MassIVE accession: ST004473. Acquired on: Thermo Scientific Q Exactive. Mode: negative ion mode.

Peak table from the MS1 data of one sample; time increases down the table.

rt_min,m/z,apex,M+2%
2.73,297.092,8.4e5,-
2.73,397.164,8.2e5,-
2.73,319.096,8.2e5,-
2.73,435.179,8.1e5,-
2.73,321.148,7.9e5,-
2.73,449.194,7.8e5,-
2.73,381.169,7.3e5,-
2.73,281.097,7.1e5,-
2.73,237.090,7.1e5,-
2.73,405.133,6.8e5,-
2.73,580.363,6.7e5,-
2.73,479.206,6.6e5,-
2.73,325.106,6.2e5,-
2.73,435.143,5.8e5,-
2.73,509.253,5.5e5,-
2.73,453.191,5.3e5,-
2.73,337.216,5.2e5,-
2.73,383.148,4.8e5,-
2.73,397.199,4.8e5,-
2.73,523.233,4.8e5,-
2.73,253.066,4.4e5,-
2.73,303.101,4.1e5,-
2.73,383.129,3.6e5,-
2.73,237.054,1.7e6,-
2.73,281.116,1.1e6,-
2.73,347.127,8.5e5,-
2.73,325.143,8.3e5,-
2.73,279.065,8.2e5,-
2.73,437.195,7.8e5,-
2.73,339.158,7.8e5,-
2.73,337.123,7.4e5,-
2.73,319.177,7.4e5,-
2.73,453.227,6.7e5,-
2.73,465.226,6.5e5,-
2.73,421.199,6.2e5,-
2.73,283.096,5.8e5,-
2.73,335.163,5.8e5,-
2.73,377.173,5.7e5,-
2.73,239.051,5.5e5,-
2.73,395.165,5.3e5,-
2.73,351.105,5.0e5,-
2.73,369.132,4.9e5,-
2.73,439.211,4.8e5,-
2.73,311.108,4.7e5,-
2.73,449.159,4.3e5,-
2.74,427.170,1.8e6,30
2.74,423.180,1.6e6,-
2.74,379.153,1.4e6,-
2.74,341.138,1.2e6,-
2.74,411.180,1.1e6,-
2.74,295.132,1.1e6,-
2.74,381.133,1.1e6,-
2.74,367.153,1.0e6,-
2.74,351.158,1.0e6,-
2.74,265.085,9.5e5,-
2.74,465.190,9.3e5,-
2.74,367.117,9.1e5,-
2.74,467.206,8.9e5,-
2.74,335.091,8.1e5,-
2.74,423.143,7.9e5,-
2.74,425.159,7.8e5,-
2.74,571.290,7.5e5,-
2.74,353.174,6.8e5,-
2.74,469.222,6.2e5,-
2.74,425.195,6.1e5,-
2.74,409.200,6.1e5,-
2.74,309.075,6.0e5,-
2.74,355.249,5.6e5,-
2.74,379.189,5.2e5,-
2.74,620.337,5.2e5,-
2.74,425.177,5.0e5,-
2.74,483.201,4.5e5,-
2.74,172.041,4.5e5,-
2.74,595.290,4.5e5,-
2.74,291.065,4.5e5,-
2.74,525.250,4.4e5,-
2.74,409.128,4.4e5,-
2.74,495.202,4.1e5,-
2.74,481.186,3.9e5,-
2.74,621.304,3.6e5,-
2.74,379.117,1.4e6,-
2.74,159.066,1.3e6,-
2.74,476.279,1.2e6,-
2.74,524.300,1.2e6,44
2.74,816.533,1.1e6,-
2.74,437.159,9.1e5,-
2.74,281.080,7.9e5,-
2.74,481.221,7.7e5,-
2.74,568.268,7.6e5,-
2.74,528.310,7.0e5,-
2.74,478.295,6.8e5,-
2.74,632.302,6.8e5,-
2.74,325.087,5.9e5,-
2.74,439.175,5.8e5,-
2.74,311.091,5.7e5,-
2.74,508.341,5.6e5,-
2.74,498.264,4.2e5,-
2.74,463.210,4.1e5,-
2.74,597.306,4.0e5,-
2.75,257.176,1.6e6,-
